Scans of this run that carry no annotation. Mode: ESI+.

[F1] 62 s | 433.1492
* 107.0367   36
* 109.0271   50
* 143.0183   46
* 147.0392   41
* 149.0718   42
* 150.0617   69
* 153.0174   63
* 153.0589   40
* 154.0243   55
* 171.0632   37
* 175.0315   59
* 175.9993   38
* 182.0812   41
* 188.0320   36
* 192.0607   62
* 193.0896   38
* 195.0046   58
* 207.1068   43
* 218.0601   39
* 221.0762   47
* 223.1314   38
* 228.1403   43
* 247.0209   100
* 257.0262   36
* 270.0975   49
* 287.0141   52
* 297.1455   39
* 324.1011   47
* 327.1006   52
* 332.1075   41
* 337.1538   45
* 351.1013   41
* 383.1204   45
* 412.1576   38
* 414.1702   45
* 430.2230   53

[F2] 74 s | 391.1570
* 109.0656   5
* 123.0214   4
* 132.1038   6
* 133.1056   8
* 133.9307   6
* 135.0443   7
* 138.0651   10
* 141.1044   5
* 149.0263   19
* 151.0730   5
* 161.0580   9
* 165.1648   11
* 167.0699   5
* 168.0665   5
* 182.1272   8
* 189.0283   5
* 189.0951   6
* 191.0776   6
* 198.0393   5
* 206.9767   5
* 207.0499   5
* 210.0717   7
* 213.0902   5
* 221.0721   8
* 229.1214   5
* 237.0524   7
* 245.9927   5
* 246.1358   6
* 281.1064   5
* 296.1006   7
* 311.1011   5
* 330.1059   6
* 389.0897   6
* 389.1766   21
* 389.2456   6
* 391.1608   100

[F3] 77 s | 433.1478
* 137.0591   18
* 150.0558   11
* 158.0633   6
* 175.0386   32
* 175.0854   7
* 176.0379   7
* 182.0816   9
* 197.0899   7
* 199.0017   7
* 201.0066   6
* 211.1386   10
* 237.0273   7
* 242.9612   7
* 243.0998   7
* 259.0870   6
* 265.1447   9
* 273.0409   7
* 273.1253   7
* 297.0680   6
* 307.0268   8
* 310.0685   6
* 315.1258   10
* 328.9799   11
* 337.1156   10
* 351.0995   7
* 355.3186   8
* 358.9737   6
* 360.0279   6
* 373.1357   8
* 377.0553   6
* 378.0341   7
* 385.1153   6
* 402.1148   6
* 415.1510   7
* 431.2500   6
* 433.1498   100

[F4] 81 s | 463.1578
* 153.0188   13
* 161.0625   9
* 166.9466   9
* 175.0719   10
* 177.1286   8
* 179.0272   9
* 184.0097   10
* 192.0320   12
* 201.1215   10
* 203.0760   8
* 205.0457   54
* 206.0231   8
* 213.0648   13
* 219.0735   10
* 223.0584   15
* 229.0859   8
* 236.0434   7
* 241.1034   10
* 248.0856   8
* 258.0722   8
* 265.1011   18
* 265.1404   11
* 266.0746   29
* 266.9573   8
* 283.1268   13
* 286.0697   15
* 286.1031   10
* 293.1760   11
* 297.1477   10
* 304.0892   14
* 307.9911   9
* 331.9572   9
* 336.9557   9
* 401.0384   9
* 404.0477   8
* 463.1581   100

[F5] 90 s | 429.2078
* 105.0382   8
* 133.0511   8
* 145.1039   7
* 164.1518   10
* 168.1071   6
* 179.0770   13
* 191.0363   11
* 192.1054   9
* 194.1557   7
* 195.0022   7
* 200.9784   8
* 202.9944   9
* 221.1029   7
* 231.0532   6
* 234.1398   8
* 235.0807   6
* 238.0336   7
* 244.0645   6
* 247.0674   9
* 251.0203   8
* 261.0177   7
* 266.1501   7
* 267.1339   7
* 286.9875   6
* 288.0555   7
* 292.9607   6
* 295.0359   6
* 302.0254   6
* 304.2054   7
* 317.1149   7
* 338.9825   7
* 352.1376   8
* 411.2043   9
* 427.1476   6
* 427.1885   6
* 429.2054   100

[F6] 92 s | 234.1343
* 109.0656   4
* 117.0704   5
* 119.1346   4
* 120.0400   5
* 130.9254   2
* 133.1013   3
* 135.0799   3
* 136.0614   100
* 137.0622   7
* 143.0792   2
* 148.0346   3
* 152.1154   3
* 153.0193   3
* 154.0941   3
* 158.0911   3
* 160.0669   2
* 167.0651   3
* 171.0853   3
* 173.0311   2
* 179.1015   3
* 185.9998   3
* 190.1118   12
* 191.1156   2
* 199.0357   3
* 207.0506   3
* 210.0791   3
* 234.1344   19

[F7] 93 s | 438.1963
* 108.0518   8
* 127.0432   7
* 137.0543   5
* 140.0659   6
* 145.0316   5
* 150.0055   6
* 150.0256   5
* 151.0794   7
* 153.0141   15
* 163.1335   7
* 164.0777   6
* 164.0880   7
* 167.0778   15
* 176.0454   5
* 180.0801   8
* 181.0855   100
* 182.0901   15
* 184.0973   6
* 192.0756   19
* 193.0827   17
* 195.1009   13
* 197.0633   7
* 203.0975   6
* 208.0969   5
* 210.0806   7
* 215.0452   5
* 223.0936   37
* 226.0849   13
* 239.1524   6
* 241.1073   36
* 269.0654   7
* 291.1125   5
* 295.1145   5
* 305.1107   6
* 320.0723   6
* 387.1482   5

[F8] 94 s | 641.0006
* 204.0544   47
* 252.1389   34
* 253.1088   47
* 258.0422   38
* 260.0267   41
* 269.1021   36
* 275.0801   33
* 297.1415   47
* 299.1501   34
* 300.1454   41
* 317.1220   35
* 318.0987   38
* 329.1129   35
* 333.0143   34
* 339.1296   42
* 345.0333   35
* 374.1390   41
* 388.2371   38
* 395.1304   35
* 397.1778   41
* 398.0577   47
* 408.1000   43
* 411.1383   35
* 413.1746   40
* 417.1597   38
* 457.0511   36
* 496.1482   47
* 507.0950   34
* 531.0062   65
* 551.0798   33
* 579.9515   35
* 582.0467   40
* 595.1826   47
* 602.0316   100
* 603.0051   46
* 640.9951   38

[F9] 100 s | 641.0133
* 188.0139   15
* 239.0538   18
* 265.0198   14
* 271.1129   18
* 283.1207   30
* 292.1175   15
* 297.1200   15
* 309.1818   15
* 323.0422   16
* 337.1103   16
* 339.1033   14
* 341.1645   16
* 345.0411   30
* 355.0587   17
* 365.1178   22
* 367.1343   18
* 369.0670   14
* 369.1082   18
* 381.1331   19
* 389.1661   19
* 391.1634   41
* 392.9647   15
* 407.1213   23
* 411.1159   18
* 427.0825   15
* 431.0556   14
* 432.0761   31
* 455.0857   18
* 463.0594   16
* 490.1280   16
* 500.9274   15
* 519.1115   14
* 602.0222   100
* 603.0094   16
* 622.0599   14
* 629.2414   16

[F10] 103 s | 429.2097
* 101.0961   9
* 131.0208   7
* 137.0522   7
* 150.0657   11
* 151.0842   8
* 177.0560   7
* 193.9705   8
* 199.0280   7
* 215.0165   13
* 219.0191   9
* 219.8678   11
* 223.0271   7
* 229.1146   10
* 230.9170   9
* 234.1371   9
* 237.0158   8
* 242.9785   9
* 249.1722   10
* 261.2195   7
* 265.1689   8
* 266.1131   7
* 266.9954   9
* 274.0258   7
* 285.1062   7
* 293.0548   8
* 299.1107   9
* 309.0050   8
* 351.0868   10
* 362.1455   7
* 373.1698   6
* 381.0532   7
* 385.8080   6
* 425.1226   7
* 427.1476   21
* 427.2016   19
* 429.2076   100

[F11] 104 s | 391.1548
* 133.9655   5
* 147.0721   7
* 149.0247   24
* 151.0378   5
* 160.9873   7
* 161.0636   10
* 163.0774   4
* 163.1133   6
* 165.0661   6
* 170.0795   4
* 174.0606   7
* 179.0717   5
* 179.1485   6
* 181.0531   6
* 186.9617   7
* 193.0862   7
* 193.1539   7
* 208.0958   4
* 209.0450   9
* 227.1185   4
* 231.0614   6
* 234.1202   5
* 248.1549   5
* 257.0493   4
* 267.0898   4
* 273.1075   5
* 275.0683   5
* 280.0635   4
* 284.0944   5
* 293.0945   6
* 295.1857   5
* 297.0624   4
* 300.0885   6
* 386.0614   6
* 389.1811   34
* 391.1586   100

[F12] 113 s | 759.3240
* 137.0598   4
* 193.0924   4
* 243.1207   4
* 285.9638   3
* 320.0591   3
* 329.2051   3
* 339.1368   3
* 353.9732   3
* 358.1153   3
* 359.0353   3
* 359.1636   3
* 371.0766   3
* 383.0666   3
* 388.1761   3
* 389.1172   3
* 391.1571   100
* 392.1666   14
* 393.0844   5
* 393.1319   3
* 393.1630   3
* 395.0577   3
* 407.1163   4
* 417.1396   5
* 435.1908   3
* 443.1743   3
* 452.0659   3
* 463.1465   5
* 474.0865   3
* 477.9767   3
* 480.0580   3
* 493.1597   5
* 518.0173   3
* 540.0090   3
* 580.2142   3
* 603.2878   3
* 622.0343   22

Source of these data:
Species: Acer (maple)
MS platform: maXis
Method: maXis Q-TOF, C18, positive ESI
Material: maple leaves
Extract: DCM:MeOH 2:1
Title: 3DAtta texana fungus garden
Tags: Atta texana, Fungus-growing Atta texana
